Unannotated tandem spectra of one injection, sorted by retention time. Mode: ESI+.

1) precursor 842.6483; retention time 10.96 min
Product m/z	147.119	198.082	265.112	275.151	315.197	376.245	378.270	402.191	479.316	644.354	659.523	730.548	733.532	761.930	773.430	777.000	799.868	839.582	840.634	840.705	840.891	842.650
Abundance	0.08	0.09	0.08	0.13	0.10	0.09	0.08	0.12	0.09	0.07	0.07	0.07	0.09	0.08	0.07	0.08	0.07	0.07	0.11	0.08	0.08	1.00

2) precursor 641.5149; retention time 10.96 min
Product m/z	115.087	158.963	188.972	208.093	265.125	271.116	310.303	382.314	462.387	491.352	523.299	559.474	559.517	578.989	594.639	597.411	598.555	599.448	638.251	638.590	639.505	641.515
Abundance	0.07	0.04	0.04	0.06	0.06	0.05	0.06	0.05	0.04	0.04	0.05	0.03	0.06	0.04	0.04	0.06	0.05	0.06	0.03	0.06	0.07	1.00

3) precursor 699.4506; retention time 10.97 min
Product m/z	148.013	184.217	380.756	447.311	461.391	494.092	502.079	524.848	553.382	573.361	583.900	589.026	629.509	629.565	630.520	630.590	652.743	657.518	657.569	695.607	697.611	699.453
Abundance	0.19	0.16	0.24	0.14	0.14	0.18	0.16	0.18	0.16	0.15	0.16	0.17	0.47	0.14	0.40	0.14	0.15	0.17	0.14	0.19	0.30	1.00

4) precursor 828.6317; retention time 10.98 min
Product m/z	142.948	158.961	237.110	281.044	378.276	391.281	392.275	393.292	443.176	451.250	504.400	575.428	576.438	716.521	723.509	763.537	764.551	824.490	825.464	825.497	825.696	828.630
Abundance	0.07	0.08	0.07	0.08	0.16	0.36	0.10	0.07	0.09	0.08	0.07	0.12	0.11	0.13	0.08	0.07	0.08	0.15	0.09	0.11	0.08	1.00

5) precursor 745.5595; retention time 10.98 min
Product m/z	102.129	137.059	147.058	176.071	195.003	197.076	291.253	409.182	521.316	522.315	575.943	589.483	633.438	634.440	674.551	689.422	704.243	716.497	741.518	743.455	743.577	745.557
Abundance	0.03	0.02	0.02	0.02	0.02	0.02	0.03	0.05	0.18	0.05	0.02	0.03	0.29	0.10	0.03	0.02	0.02	0.02	0.02	0.05	0.34	1.00

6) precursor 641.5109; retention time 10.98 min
Product m/z	149.065	175.023	203.071	208.153	222.990	315.179	349.161	362.368	390.364	407.139	474.363	489.425	515.361	516.348	533.923	558.272	597.959	599.564	637.433	638.571	639.518	641.510
Abundance	0.02	0.04	0.03	0.03	0.01	0.02	0.02	0.02	0.02	0.02	0.01	0.02	0.03	0.02	0.01	0.03	0.01	0.02	0.01	0.02	0.01	1.00

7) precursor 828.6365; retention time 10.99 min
Product m/z	111.044	124.053	167.049	167.073	177.095	195.136	197.081	237.084	267.156	378.277	391.282	392.283	417.170	463.286	477.350	575.438	587.579	763.553	824.474	825.484	826.597	828.636
Abundance	0.06	0.06	0.06	0.06	0.05	0.07	0.06	0.05	0.05	0.07	0.57	0.16	0.06	0.06	0.06	0.13	0.06	0.08	0.17	0.18	0.05	1.00

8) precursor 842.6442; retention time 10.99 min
Product m/z	149.126	159.114	191.073	220.970	221.188	227.098	243.209	249.109	279.097	531.408	550.997	563.396	604.489	617.377	704.990	728.488	730.532	775.436	795.594	840.565	840.631	842.653
Abundance	0.03	0.05	0.04	0.07	0.04	0.03	0.04	0.03	0.05	0.04	0.03	0.04	0.05	0.06	0.03	0.04	0.09	0.04	0.04	0.04	0.11	1.00

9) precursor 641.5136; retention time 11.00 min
Product m/z	191.100	201.028	219.209	277.210	298.276	311.313	333.136	358.043	362.305	392.382	436.988	489.313	503.323	515.377	557.411	559.010	625.532	633.894	638.536	639.407	639.525	641.509
Abundance	0.01	0.03	0.01	0.01	0.01	0.01	0.01	0.01	0.01	0.01	0.01	0.01	0.01	0.06	0.01	0.01	0.01	0.01	0.01	0.01	0.01	1.00

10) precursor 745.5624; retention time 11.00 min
Product m/z	102.076	176.990	220.068	239.063	244.113	286.999	318.291	356.086	364.322	405.295	410.198	483.375	503.299	521.310	577.501	633.437	634.443	657.397	683.617	684.332	743.582	743.794
Abundance	0.24	0.12	0.11	0.11	0.13	0.12	0.15	0.10	0.10	0.12	0.10	0.12	0.12	0.24	0.11	0.87	0.27	0.12	0.13	0.13	1.00	0.15

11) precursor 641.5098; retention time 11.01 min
Product m/z	133.093	161.072	175.015	201.032	209.146	286.118	351.225	353.189	362.339	366.283	375.265	382.284	487.290	489.326	504.299	515.369	552.061	575.594	638.575	639.480	639.570	641.517
Abundance	0.03	0.03	0.04	0.03	0.03	0.02	0.02	0.02	0.02	0.02	0.02	0.02	0.02	0.03	0.02	0.03	0.02	0.02	0.02	0.03	0.02	1.00

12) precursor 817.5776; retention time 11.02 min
Product m/z	123.119	191.101	193.086	195.104	202.041	226.956	244.151	273.070	274.150	309.136	315.136	316.109	335.215	403.222	454.332	547.299	620.437	707.455	747.594	748.596	815.541	817.584
Abundance	0.12	0.14	0.14	0.16	0.13	0.15	0.14	0.19	0.13	0.14	0.14	0.14	0.11	0.13	0.11	0.15	0.12	0.13	0.14	0.19	0.11	1.00

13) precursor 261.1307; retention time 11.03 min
Product m/z	98.976	167.071	167.991	169.090	177.113	184.106	185.091	191.063	204.868	217.875
Abundance	1.00	0.79	0.63	0.90	0.62	0.92	0.98	0.66	0.73	0.61

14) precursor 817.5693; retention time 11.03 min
Product m/z	105.056	150.101	167.991	225.118	241.135	262.142	263.129	273.066	296.172	436.981	561.254	676.547	680.422	689.405	718.488	745.707	746.601	749.280	792.626	813.682	814.666	817.568
Abundance	0.06	0.07	0.05	0.05	0.07	0.05	0.05	0.05	0.05	0.06	0.06	0.05	0.05	0.05	0.06	0.06	0.05	0.05	0.09	0.05	0.07	1.00

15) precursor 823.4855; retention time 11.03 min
Product m/z	183.112	193.064	197.078	205.062	210.075	240.965	246.146	270.237	445.320	461.246	509.420	603.503	662.524	722.558	760.595	763.532	819.594	820.664	821.465	821.550	821.936	823.484
Abundance	0.17	0.11	0.16	0.19	0.24	0.11	0.10	0.12	0.11	0.15	0.11	0.13	0.10	0.12	0.24	0.12	0.14	0.13	0.19	1.00	0.25	0.97

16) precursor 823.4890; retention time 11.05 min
Product m/z	107.963	235.090	239.054	247.052	321.037	368.170	394.955	399.252	422.998	486.296	603.496	604.494	612.464	722.547	791.566	819.566	819.630	820.611	820.639	821.560	821.689	821.900
Abundance	0.11	0.10	0.11	0.09	0.13	0.13	0.11	0.10	0.15	0.11	0.10	0.09	0.09	0.09	0.12	0.17	0.12	0.11	0.15	1.00	0.18	0.12

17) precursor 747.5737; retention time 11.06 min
Product m/z	144.096	162.913	184.080	271.100	295.212	505.282	505.325	521.297	522.314	523.335	524.354	622.983	633.441	634.428	635.397	635.448	636.453	733.967	743.585	744.572	745.553	747.568
Abundance	0.02	0.02	0.02	0.02	0.02	0.02	0.02	0.05	0.04	0.06	0.02	0.02	0.12	0.02	0.03	0.17	0.07	0.02	0.07	0.05	0.32	1.00

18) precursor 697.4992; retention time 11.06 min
Product m/z	183.006	192.113	195.952	295.216	325.278	352.257	409.262	409.763	438.267	471.255	504.423	506.346	575.495	610.552	611.037	629.514	630.509	631.443	631.500	695.444	695.504	695.647
Abundance	0.20	0.12	0.15	0.12	0.13	0.11	0.24	0.14	0.12	0.14	0.11	0.14	0.14	0.16	0.13	1.00	0.63	0.10	0.12	0.16	0.12	0.11

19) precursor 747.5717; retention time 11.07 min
Product m/z	167.996	192.008	241.071	261.152	411.194	505.308	506.680	521.315	523.323	603.583	633.438	634.435	634.482	635.449	636.451	637.444	706.152	743.581	744.576	745.569	745.656	747.575
Abundance	0.01	0.01	0.02	0.01	0.01	0.01	0.01	0.02	0.05	0.01	0.03	0.03	0.01	0.15	0.04	0.02	0.01	0.01	0.03	0.09	0.01	1.00

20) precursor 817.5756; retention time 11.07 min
Product m/z	135.113	186.008	191.179	221.064	409.188	503.464	597.352	645.591	741.609	745.580	746.582	746.628	747.583	748.566	749.319	751.250	773.581	774.593	785.575	814.536	815.018	817.574
Abundance	0.07	0.06	0.05	0.06	0.05	0.05	0.06	0.05	0.05	0.18	0.09	0.07	0.09	0.10	0.05	0.08	0.45	0.23	0.05	0.05	0.07	1.00

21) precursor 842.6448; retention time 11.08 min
Product m/z	121.100	160.117	163.148	187.119	219.110	249.105	331.063	338.058	360.252	504.435	548.360	572.412	617.387	728.488	730.508	731.540	733.500	799.027	801.492	840.615	840.651	842.648
Abundance	0.04	0.03	0.03	0.03	0.05	0.03	0.04	0.06	0.03	0.04	0.04	0.05	0.03	0.05	0.12	0.05	0.03	0.04	0.07	0.09	0.08	1.00

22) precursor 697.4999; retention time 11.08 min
Product m/z	108.100	123.113	133.974	193.050	194.157	313.179	340.302	412.980	416.280	439.207	482.283	549.195	556.310	569.687	628.544	629.504	630.503	631.520	681.623	695.448	695.505	695.585
Abundance	0.11	0.19	0.12	0.14	0.14	0.21	0.17	0.12	0.17	0.16	0.12	0.14	0.12	0.11	0.11	1.00	0.44	0.24	0.21	0.16	0.19	0.15

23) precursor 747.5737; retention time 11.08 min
Product m/z	109.096	197.089	207.199	391.176	507.375	519.166	521.314	523.306	625.531	633.414	633.457	634.449	635.457	636.450	636.669	637.443	743.613	744.587	745.568	745.641	745.834	747.578
Abundance	0.02	0.02	0.02	0.02	0.02	0.02	0.04	0.04	0.02	0.02	0.04	0.04	0.22	0.06	0.02	0.06	0.02	0.08	0.12	0.02	0.02	1.00

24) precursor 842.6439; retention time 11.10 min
Product m/z	147.112	149.129	180.992	235.101	242.005	247.103	301.003	308.176	354.162	400.271	400.985	505.403	583.039	617.506	698.570	728.498	731.513	772.568	840.625	840.778	840.904	842.636
Abundance	0.07	0.06	0.06	0.07	0.07	0.06	0.08	0.09	0.07	0.10	0.07	0.08	0.06	0.13	0.07	0.16	0.06	0.08	0.22	0.08	0.07	1.00

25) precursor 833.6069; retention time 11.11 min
Product m/z	109.101	162.083	163.076	205.046	218.046	226.996	271.121	309.281	484.399	515.451	617.500	755.629	767.977	769.032	774.968	820.445	827.937	830.746	831.564	831.635	832.063	833.607
Abundance	0.02	0.01	0.01	0.01	0.01	0.01	0.01	0.01	0.01	0.01	0.01	0.01	0.01	0.01	0.01	0.01	0.01	0.01	0.02	0.01	0.01	1.00

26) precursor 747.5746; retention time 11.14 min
Product m/z	101.063	169.039	196.036	203.173	237.984	369.987	409.177	521.308	623.372	633.421	633.453	634.425	635.445	635.521	636.455	637.456	678.353	744.582	745.477	745.559	745.674	747.577
Abundance	0.04	0.04	0.04	0.03	0.03	0.03	0.04	0.04	0.04	0.09	0.07	0.07	0.17	0.03	0.07	0.04	0.03	0.04	0.05	0.37	0.03	1.00

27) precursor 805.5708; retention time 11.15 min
Product m/z	120.967	121.109	210.978	215.062	222.065	271.113	276.122	298.148	327.125	340.114	419.321	422.256	669.501	673.511	736.659	761.579	762.582	763.605	783.516	802.560	803.860	805.575
Abundance	0.06	0.06	0.06	0.07	0.07	0.04	0.05	0.04	0.06	0.06	0.06	0.06	0.05	0.05	0.04	0.09	0.12	0.08	0.04	0.08	0.08	1.00

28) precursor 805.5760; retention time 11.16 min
Product m/z	138.030	197.079	216.077	302.067	309.110	312.089	330.175	383.166	397.104	491.057	529.273	575.497	581.029	731.643	747.589	761.577	762.592	763.465	763.611	764.589	802.532	805.573
Abundance	0.02	0.02	0.03	0.02	0.01	0.02	0.02	0.02	0.02	0.01	0.02	0.02	0.01	0.02	0.01	0.12	0.11	0.01	0.03	0.02	0.03	1.00

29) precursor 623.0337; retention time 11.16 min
Product m/z	149.950	186.978	223.032	268.957	270.006	270.985	289.946	290.930	351.960	353.961	373.990	393.983	395.966	415.949	475.979	477.992	537.974	540.015	558.032	621.411	621.487	623.041
Abundance	0.16	0.18	0.13	0.15	0.13	0.15	0.17	0.14	0.16	0.14	0.17	0.42	0.19	0.15	0.23	0.53	0.17	0.80	0.24	0.13	0.16	1.00

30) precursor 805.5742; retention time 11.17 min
Product m/z	120.086	137.110	159.121	173.061	174.056	201.167	217.084	246.045	250.105	260.066	396.202	738.487	745.543	761.583	762.578	763.605	764.569	801.637	802.561	802.863	803.529	805.575
Abundance	0.02	0.01	0.01	0.01	0.01	0.02	0.03	0.01	0.02	0.01	0.01	0.01	0.01	0.18	0.10	0.03	0.01	0.01	0.01	0.01	0.02	1.00

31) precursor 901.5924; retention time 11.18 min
Product m/z	124.091	213.110	226.948	286.054	311.080	424.092	593.219	617.464	748.482	815.024	824.567	833.617	833.778	834.493	834.622	835.616	840.132	840.228	855.569	866.105	898.636	899.624
Abundance	0.08	0.09	0.06	0.10	0.09	0.09	0.08	0.07	0.08	0.08	0.07	1.00	0.07	0.07	0.70	0.25	0.08	0.12	0.07	0.13	0.08	0.11

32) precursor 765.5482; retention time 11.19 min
Product m/z	173.135	183.100	195.006	199.110	233.081	244.995	263.232	290.288	308.054	313.154	490.319	628.530	691.506	706.125	711.608	719.453	733.513	737.484	761.551	761.612	762.575	763.873
Abundance	0.35	0.68	0.54	0.43	0.41	0.41	0.39	0.48	0.43	0.52	0.41	0.45	0.55	0.49	0.37	0.43	0.85	0.37	0.36	0.68	1.00	0.60

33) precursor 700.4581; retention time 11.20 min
Product m/z	153.156	158.961	175.127	201.035	214.165	236.994	312.276	338.347	379.730	397.018	433.180	593.769	595.139	597.490	629.534	630.466	632.379	661.035	692.207	697.479	697.582	698.423
Abundance	1.00	0.79	0.57	0.79	0.64	0.84	0.71	0.66	0.93	0.58	0.57	0.52	0.67	0.66	0.58	0.66	0.89	0.52	0.52	0.89	0.92	0.95

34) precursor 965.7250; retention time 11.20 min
Product m/z	139.129	286.050	336.215	341.962	375.977	415.019	418.988	468.250	469.282	518.434	684.479	739.471	764.179	765.594	781.557	833.580	861.604	899.503	899.679	921.653	925.017	931.056
Abundance	0.45	0.92	0.36	0.46	0.40	0.47	0.40	0.54	0.37	0.39	0.37	0.48	0.39	0.52	0.41	1.00	0.49	0.46	0.39	0.44	0.74	0.44

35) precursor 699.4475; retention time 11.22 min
Product m/z	121.104	143.081	155.107	184.883	219.166	234.117	259.207	302.341	319.115	375.182	396.948	397.180	423.197	542.356	628.325	628.357	629.491	658.955	696.593	697.330	697.615	699.445
Abundance	0.08	0.05	0.04	0.06	0.07	0.06	0.06	0.06	0.05	0.04	0.05	0.04	0.05	0.04	0.05	0.08	0.09	0.04	0.04	0.05	0.07	1.00

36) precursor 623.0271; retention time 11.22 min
Product m/z	105.993	117.960	186.971	271.115	288.926	289.948	320.997	331.961	347.150	353.962	368.970	393.974	413.978	415.967	415.995	416.977	456.000	475.985	477.998	540.007	558.022	623.033
Abundance	0.14	0.19	0.14	0.15	0.17	0.11	0.10	0.12	0.12	0.14	0.12	0.20	0.17	0.16	0.13	0.10	0.11	0.23	0.24	0.57	0.14	1.00

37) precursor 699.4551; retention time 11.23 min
Product m/z	115.961	158.957	194.029	249.173	265.143	272.902	277.917	344.996	356.881	409.292	477.228	576.495	598.352	613.346	616.022	630.527	633.428	660.941	676.445	682.114	697.490	697.617
Abundance	0.64	0.62	0.79	0.96	1.00	0.55	0.93	0.50	0.63	0.59	0.58	0.41	0.65	0.43	0.84	0.50	0.38	0.45	0.79	0.43	0.44	0.59

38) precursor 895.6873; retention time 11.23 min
Product m/z	154.983	217.091	233.015	255.079	258.129	283.260	350.117	395.910	418.988	572.998	699.436	780.506	790.942	809.960	812.582	814.334	823.559	825.593	833.589	857.108	857.545	865.883
Abundance	0.42	0.39	0.50	0.43	0.50	0.97	0.42	0.49	0.46	0.40	0.49	0.49	0.43	0.54	0.44	0.42	0.45	0.41	1.00	0.44	0.74	0.51

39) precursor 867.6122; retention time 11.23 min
Product m/z	149.124	158.990	197.086	219.040	282.117	375.114	378.137	488.932	584.398	684.439	703.443	765.543	773.589	774.590	775.610	849.601	850.601	863.596	865.516	865.561	865.606	867.605
Abundance	0.24	0.14	0.14	0.14	0.13	0.16	0.15	0.17	0.14	0.24	0.17	0.20	1.00	0.64	0.13	0.56	0.23	0.18	0.17	0.28	0.20	0.28

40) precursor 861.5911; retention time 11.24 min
Product m/z	158.990	183.188	229.031	231.068	283.016	315.126	355.090	433.236	481.256	495.067	495.258	511.181	524.417	597.503	613.388	653.539	665.576	726.026	766.668	826.625	858.624	859.722
Abundance	0.42	0.57	0.45	1.00	0.44	0.81	0.50	0.42	0.48	0.42	0.44	0.61	0.44	0.45	0.44	0.51	0.44	0.54	0.46	0.47	0.73	0.48

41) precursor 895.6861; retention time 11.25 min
Product m/z	197.075	227.048	227.122	232.912	261.130	284.259	290.102	295.004	313.163	503.994	515.406	585.405	623.499	691.527	803.603	833.616	834.599	847.571	865.570	892.597	893.575	895.686
Abundance	0.03	0.03	0.03	0.03	0.03	0.03	0.03	0.03	0.02	0.03	0.03	0.02	0.02	0.03	0.04	0.04	0.02	0.03	0.03	0.02	0.03	1.00

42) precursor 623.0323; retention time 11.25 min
Product m/z	188.011	243.945	247.217	247.922	250.912	267.936	268.915	329.949	331.954	371.975	393.978	413.986	416.978	455.989	476.005	477.990	540.009	558.016	601.528	620.367	620.629	623.038
Abundance	0.10	0.13	0.12	0.11	0.11	0.12	0.12	0.13	0.19	0.17	0.15	0.16	0.14	0.29	0.26	0.27	1.00	0.31	0.12	0.12	0.11	0.44

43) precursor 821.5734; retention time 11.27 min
Product m/z	134.104	207.070	233.204	236.101	256.235	257.194	277.066	283.267	283.289	319.007	338.909	341.214	385.204	417.351	458.176	617.500	635.230	725.470	761.416	779.413	819.662	821.563
Abundance	0.10	0.09	0.16	0.07	0.09	0.10	0.08	0.18	0.10	0.07	0.08	0.12	0.09	0.13	0.10	0.08	0.08	0.14	0.11	0.10	0.10	1.00

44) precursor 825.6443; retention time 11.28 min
Product m/z	142.950	146.986	163.147	170.093	173.130	191.179	197.077	198.100	225.114	300.046	442.322	471.013	482.416	746.971	757.638	766.557	803.195	821.568	822.587	823.518	823.583	825.650
Abundance	0.08	0.04	0.05	0.05	0.05	0.06	0.08	0.05	0.05	0.05	0.04	0.06	0.06	0.04	0.05	0.04	0.04	0.09	0.11	0.04	0.09	1.00

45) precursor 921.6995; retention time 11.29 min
Product m/z	121.099	174.097	222.971	231.081	267.009	281.017	310.291	311.244	313.273	321.096	336.124	374.228	595.034	613.505	795.569	807.655	818.581	833.589	873.630	888.637	918.785	921.702
Abundance	0.03	0.04	0.02	0.03	0.03	0.03	0.02	0.02	0.02	0.02	0.02	0.03	0.02	0.02	0.02	0.02	0.05	0.03	0.02	0.03	0.03	1.00

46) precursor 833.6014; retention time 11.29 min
Product m/z	124.079	139.077	206.051	237.024	257.077	274.128	286.978	394.195	445.254	617.534	665.487	672.547	745.641	816.516	816.576	817.537	821.549	829.591	830.571	831.493	831.585	833.602
Abundance	0.06	0.05	0.04	0.05	0.06	0.05	0.04	0.04	0.04	0.04	0.04	0.05	0.05	0.04	0.04	0.04	0.04	0.05	0.05	0.05	0.69	1.00

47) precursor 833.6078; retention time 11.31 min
Product m/z	117.069	144.924	226.948	236.137	313.281	325.137	364.306	390.165	390.195	409.194	559.342	629.592	699.437	701.430	719.425	726.160	792.984	817.562	818.628	830.583	831.580	833.598
Abundance	0.03	0.04	0.03	0.03	0.04	0.04	0.03	0.03	0.03	0.03	0.03	0.04	0.04	0.03	0.03	0.04	0.03	0.03	0.04	0.06	0.41	1.00

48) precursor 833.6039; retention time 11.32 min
Product m/z	136.970	186.126	210.088	222.047	244.019	272.097	285.015	300.068	309.219	326.196	376.171	410.957	426.264	560.346	763.581	805.542	815.702	816.607	818.585	830.565	831.591	833.606
Abundance	0.02	0.02	0.02	0.02	0.02	0.02	0.02	0.02	0.02	0.02	0.02	0.02	0.03	0.03	0.02	0.02	0.02	0.03	0.02	0.02	0.15	1.00

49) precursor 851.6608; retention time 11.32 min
Product m/z	173.078	189.160	245.078	278.144	288.114	311.298	313.139	351.230	561.471	580.346	597.421	663.404	700.442	805.608	814.514	847.554	847.630	848.593	848.674	849.475	849.596	851.655
Abundance	0.02	0.02	0.03	0.02	0.02	0.02	0.02	0.02	0.02	0.02	0.02	0.02	0.02	0.02	0.02	0.02	0.02	0.03	0.03	0.02	0.16	1.00

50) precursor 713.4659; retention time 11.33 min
Product m/z	117.962	123.046	134.021	183.099	190.899	219.171	221.181	317.240	318.208	396.174	422.991	430.298	451.015	461.209	483.351	506.296	598.133	634.635	657.486	710.570	711.480	713.471
Abundance	0.08	0.08	0.12	0.08	0.08	0.16	0.08	0.10	0.11	0.10	0.12	0.12	0.08	0.08	0.12	0.10	0.07	0.06	0.09	0.06	0.10	1.00

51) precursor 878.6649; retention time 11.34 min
Product m/z	163.037	183.938	264.063	279.056	287.083	304.053	389.028	458.164	467.111	472.230	482.302	678.465	702.474	789.588	791.603	802.460	834.589	849.577	849.609	863.603	875.122	878.672
Abundance	0.17	0.12	0.12	0.13	0.15	0.18	0.17	0.14	0.12	0.13	0.15	0.16	0.14	0.41	0.30	0.15	0.12	0.22	0.23	0.18	0.17	1.00

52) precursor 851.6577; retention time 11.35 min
Product m/z	147.118	164.123	296.244	362.971	364.314	416.011	531.410	595.486	712.995	713.485	715.474	759.281	760.656	786.508	804.623	847.584	848.600	849.433	849.604	849.972	850.049	851.663
Abundance	0.03	0.02	0.02	0.02	0.02	0.03	0.02	0.02	0.02	0.02	0.02	0.02	0.02	0.02	0.02	0.04	0.03	0.02	0.21	0.02	0.02	1.00

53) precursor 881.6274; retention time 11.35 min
Product m/z	154.027	179.035	202.060	219.062	284.060	287.013	319.123	424.268	656.358	789.552	789.608	790.583	821.626	849.596	850.600	863.606	877.674	877.999	878.674	878.830	879.631	879.688
Abundance	0.07	0.09	0.11	0.08	0.07	0.08	0.08	0.08	0.07	0.12	0.10	0.20	0.11	0.32	0.48	0.10	0.45	0.08	1.00	0.07	0.15	0.48

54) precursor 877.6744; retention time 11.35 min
Product m/z	189.023	232.950	243.134	255.140	365.081	366.889	416.853	480.187	644.282	644.598	674.566	719.362	768.945	789.578	790.595	831.583	839.683	847.560	849.601	864.599	875.485	877.671
Abundance	0.03	0.03	0.04	0.03	0.03	0.03	0.03	0.03	0.03	0.03	0.03	0.03	0.03	0.03	0.04	0.03	0.03	0.03	0.11	0.02	0.03	1.00

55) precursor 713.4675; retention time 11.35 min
Product m/z	95.082	139.071	237.031	243.213	303.234	304.996	317.209	328.205	498.479	576.021	600.444	613.463	643.539	696.626	705.196	709.563	710.450	710.997	711.540	711.595	711.635	713.464
Abundance	0.05	0.05	0.05	0.05	0.05	0.05	0.12	0.05	0.04	0.05	0.06	0.06	0.07	0.06	0.04	0.06	0.05	0.04	0.05	0.06	0.08	1.00

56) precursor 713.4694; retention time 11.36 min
Product m/z	158.968	230.076	243.122	246.099	247.205	271.105	284.245	317.201	375.247	476.395	585.557	642.376	642.452	644.346	644.526	645.539	668.995	711.021	711.169	711.453	711.581	713.470
Abundance	0.04	0.05	0.04	0.06	0.05	0.06	0.06	0.07	0.05	0.05	0.04	0.03	0.05	0.05	0.03	0.03	0.05	0.03	0.04	0.12	0.05	1.00

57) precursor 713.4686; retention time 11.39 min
Product m/z	158.965	203.000	220.176	301.169	303.267	318.216	437.212	455.004	507.405	551.557	557.492	574.510	575.361	627.357	675.282	710.465	710.659	711.457	711.622	711.660	713.469
Abundance	0.02	0.07	0.03	0.04	0.06	0.05	0.05	0.07	0.04	0.04	0.02	0.04	0.04	0.02	0.03	0.04	0.03	0.05	0.06	0.09	1.00

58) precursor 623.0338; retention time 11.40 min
Product m/z	124.079	204.961	229.926	243.945	268.993	283.015	307.954	331.178	371.946	374.922	413.978	415.974	422.976	437.155	455.984	457.983	475.999	477.989	540.003	541.024	558.001	623.030
Abundance	0.17	0.21	0.36	0.27	0.20	0.19	0.22	0.21	0.21	0.21	0.24	0.19	0.15	0.20	0.24	0.24	0.65	1.00	1.00	0.31	0.45	0.90

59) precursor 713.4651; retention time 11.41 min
Product m/z	105.066	144.001	181.077	199.114	211.087	219.166	281.013	298.260	317.206	360.282	375.257	387.026	427.157	454.019	522.961	544.993	627.338	647.591	681.613	711.460	711.554	713.464
Abundance	0.04	0.04	0.05	0.04	0.03	0.05	0.04	0.04	0.06	0.04	0.03	0.04	0.03	0.04	0.04	0.04	0.05	0.03	0.03	0.04	0.04	1.00

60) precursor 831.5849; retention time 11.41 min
Product m/z	173.099	176.055	177.021	197.081	234.963	273.260	353.110	464.976	591.446	605.414	714.433	769.555	788.544	788.984	791.023	795.039	803.573	816.673	828.141	829.045	829.607	831.583
Abundance	0.05	0.06	0.04	0.05	0.04	0.04	0.05	0.04	0.05	0.05	0.05	0.06	0.05	0.04	0.07	0.05	0.04	0.04	0.08	0.04	0.04	1.00

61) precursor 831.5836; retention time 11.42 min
Product m/z	160.968	175.033	215.186	232.208	235.029	256.067	272.104	312.125	380.190	404.335	629.969	722.923	728.501	733.516	742.955	757.549	811.921	828.165	828.586	828.667	828.719	831.595
Abundance	0.04	0.04	0.05	0.04	0.04	0.05	0.06	0.04	0.04	0.03	0.04	0.04	0.03	0.03	0.03	0.03	0.04	0.05	0.05	0.07	0.03	1.00

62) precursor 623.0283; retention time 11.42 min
Product m/z	165.987	243.946	274.935	290.882	306.117	329.959	373.973	415.974	455.989	457.988	475.992	477.979	494.364	540.011	541.010	557.948	558.019	602.035	619.368	620.365	621.447	623.028
Abundance	0.16	0.14	0.27	0.19	0.14	0.16	0.14	0.27	0.37	0.14	0.25	0.37	0.19	1.00	0.33	0.20	0.45	0.15	0.15	0.19	0.14	0.87

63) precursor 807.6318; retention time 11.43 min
Product m/z	166.070	197.082	198.085	231.205	310.282	318.174	386.182	386.222	504.977	739.037	739.382	741.536	762.609	765.288	801.997	803.230	804.464	805.101	805.502	805.630	805.698	807.631
Abundance	0.03	0.03	0.02	0.02	0.03	0.02	0.02	0.02	0.02	0.02	0.02	0.02	0.02	0.02	0.02	0.02	0.02	0.02	0.02	0.02	0.02	1.00

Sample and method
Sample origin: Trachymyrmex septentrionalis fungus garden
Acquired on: maXis
Study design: Fungus gardens of the ant Trachymyrmex septentrionalis were extracted and profiled by LC-MS/MS for metabolomics. Samples are numbered fungus garden extracts with no explicit treatment groups, alongside methanol blanks and standard mixes.
Run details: material: fungus garden; method: C18 UHPLC, maXis Q-TOF ESI; extract: DCM:MeOH 2:1
Study: 20180213 NSF FGA metadata MassIVE
